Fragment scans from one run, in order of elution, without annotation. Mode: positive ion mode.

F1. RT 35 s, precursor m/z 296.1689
strong (>30%): 236.1367 296.1683
medium (5-30%): 193.1311
weak (<5%): 87.0441 90.9770

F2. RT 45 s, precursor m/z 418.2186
strong (>30%): 119.0856 120.0890
medium (5-30%): 121.0923
weak (<5%): 91.0547 92.0580 117.0701 118.0735 122.0955 133.0648 134.0684 207.0997 418.2205

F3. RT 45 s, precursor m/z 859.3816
strong (>30%): 553.2548 859.3831
medium (5-30%): 329.1159 419.1812 457.1627 463.1869 591.2377 725.3054
weak (<5%): 628.5663

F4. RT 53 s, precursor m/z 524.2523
strong (>30%): 451.1640
medium (5-30%): 83.0499 117.0101 165.0305 175.0154 331.1295 377.0895 387.1917 395.1004 433.1544
weak (<5%): 68.9859 89.0603 106.0984 154.8553 181.0264 231.0783 231.9950 275.0673 306.8783 415.4109

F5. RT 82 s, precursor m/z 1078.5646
strong (>30%): 119.0856 531.2734
medium (5-30%): 133.0647 263.1273
weak (<5%): 81.0339 83.0495 91.0547 111.0444 135.0804 235.1483 307.1174 397.2004 411.1794

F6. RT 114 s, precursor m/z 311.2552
strong (>30%): 311.2553
medium (5-30%): 206.7552 209.1170 237.1116
weak (<5%): 111.0438 131.0602 153.0542 255.1231

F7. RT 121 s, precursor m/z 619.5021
strong (>30%): 262.1773 374.3017
medium (5-30%): 148.8878 150.8844 234.1761 266.1723 376.3154 419.3599 469.2885

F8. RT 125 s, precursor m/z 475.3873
strong (>30%): 194.1150
weak (<5%): 60.0816 68.9439 119.0856 222.2648

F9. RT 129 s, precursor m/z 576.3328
strong (>30%): 119.0856
medium (5-30%): 133.0645 263.1267 531.2746
weak (<5%): 165.0892 229.8047 289.7263 397.1994 484.1365

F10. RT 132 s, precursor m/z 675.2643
strong (>30%): 407.1411 675.2650
medium (5-30%): 207.8397
weak (<5%): 50.0432 89.9743 184.0751 406.8446

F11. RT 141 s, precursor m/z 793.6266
strong (>30%): 81.0191 236.1622 250.1776 266.1720 408.3081
medium (5-30%): 94.0268 150.0889 178.1196 192.1364 209.1711 221.1760 362.3021 406.2917
weak (<5%): 59.9847 164.1035 171.1102 206.1505 213.1785 248.1643 362.9979 500.2303 534.1643

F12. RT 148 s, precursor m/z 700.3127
strong (>30%): 659.2859
medium (5-30%): 124.1488 184.0739 207.1091
weak (<5%): 112.8815 260.0627

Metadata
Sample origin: Homo sapiens
Instrument: Q-Exactive HF
Treatment: before mindfulness training (control)
Time: before training
Dataset: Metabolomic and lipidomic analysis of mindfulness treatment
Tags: Metabolomics, lipidomics, LC-MS, mindfulness meditation
